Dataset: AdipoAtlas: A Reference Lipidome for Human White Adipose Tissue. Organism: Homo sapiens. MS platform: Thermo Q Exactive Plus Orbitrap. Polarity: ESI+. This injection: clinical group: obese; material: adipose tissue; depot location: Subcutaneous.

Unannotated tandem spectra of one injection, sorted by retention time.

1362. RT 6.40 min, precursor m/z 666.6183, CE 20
610.4017;92,609.3984;25,554.3388;100,553.3352;63,552.3291;11
498.2758;37,497.2733;32,496.2701;13,233.1746;14,175.1332;19
118.0947;4,117.0914;34,115.0756;9,108.0862;6,99.0809;6
87.0448;6,59.0501;70,57.0344;7

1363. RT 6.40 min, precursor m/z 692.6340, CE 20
551.5002;14,378.3183;6,362.8632;5,339.2900;6,233.1750;25
175.1325;21,157.1219;5,133.0865;9,117.0914;50,115.0758;17
108.0864;8,101.0965;8,99.0809;7,89.0605;11,87.0447;19
73.0292;17,59.0501;100,57.0345;18

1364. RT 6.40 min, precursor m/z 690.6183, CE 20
655.5092;23,549.4861;16,339.2889;14,291.2162;10,233.1740;23
204.1537;7,184.0734;13,175.1329;26,171.1381;21,133.0859;9
129.1026;9,117.0915;62,115.0756;18,101.0968;12,89.0606;11
87.0448;13,59.0500;100,57.0345;17

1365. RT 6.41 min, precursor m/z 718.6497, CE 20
577.5179;26,349.2599;4,291.2156;8,233.1747;24,184.0734;30
176.1362;4,175.1330;31,157.1225;6,137.1070;5,117.0914;45
115.0758;20,108.0862;9,101.0968;9,99.0810;10,87.0447;15
60.0536;4,59.0501;100,57.0345;19

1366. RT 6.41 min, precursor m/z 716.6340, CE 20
575.5040;100,233.1749;16,184.0728;8,175.1332;18,133.0859;14
117.0914;47,115.0755;16,108.0865;7,103.0761;5,102.0684;5
101.0967;7,101.0603;63,99.0809;5,89.0604;10,87.0447;9
63.9449;6,59.0501;73,57.0344;8

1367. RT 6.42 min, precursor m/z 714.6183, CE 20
384.1727;8,233.1745;27,224.8916;8,193.0608;8,192.2413;7
184.0730;39,175.1329;26,157.1230;13,131.8324;7,118.0439;8
117.0912;66,115.0756;17,108.0861;12,101.0965;10,99.0810;14
87.0448;12,59.0500;100,57.0344;21

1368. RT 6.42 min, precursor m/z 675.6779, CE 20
619.3907;59,563.3297;50,507.2690;6,291.2174;6,233.1754;20
184.0739;9,176.1366;8,175.1330;39,157.1230;7,118.0951;7
117.0914;64,115.0760;14,108.0861;8,101.0968;11,99.0812;7
87.0448;7,59.0501;100,57.0346;15

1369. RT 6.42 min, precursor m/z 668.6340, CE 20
612.4091;7,311.2946;93,283.2634;100,233.1747;29,215.1278;15
199.1329;23,175.1328;27,137.1066;10,117.0915;60,115.0756;23
108.9942;7,99.0810;10,87.0447;10,71.0971;13,71.0943;45
71.0898;72,59.0501;90,57.0344;19

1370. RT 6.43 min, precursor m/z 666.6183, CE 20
610.4009;100,609.4000;28,554.3386;95,553.3353;64,552.3328;13
498.2756;34,497.2722;35,496.2675;10,291.2166;5,233.1747;15
175.1331;22,118.0946;5,117.0914;44,115.0757;9,99.0811;5
87.0449;6,59.0501;66,57.0345;9

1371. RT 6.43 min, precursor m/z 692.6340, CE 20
657.5065;7,551.5038;20,283.2636;6,233.1742;22,184.0746;7
175.1329;26,137.1075;8,133.0865;14,117.0914;41,115.0877;7
115.0759;19,101.0968;13,99.0813;10,89.0606;10,87.0449;14
73.0294;21,59.0501;100,57.0345;16

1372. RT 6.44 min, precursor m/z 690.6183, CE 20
655.5078;12,549.4897;13,339.2887;8,291.2157;7,233.1754;24
184.0738;16,177.1125;8,175.1332;28,171.1383;15,133.0862;10
117.0916;61,115.0759;19,108.0864;9,101.0970;12,89.0604;13
87.0449;13,59.0501;100,57.0345;15

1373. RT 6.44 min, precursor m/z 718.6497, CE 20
577.5178;26,407.3018;5,349.2590;5,291.2156;9,233.1746;28
184.0735;36,175.1331;37,166.1279;4,157.1225;10,137.1069;6
117.0914;55,115.0759;20,108.0862;10,101.0965;11,99.0810;11
87.0447;10,59.0501;100,57.0344;20
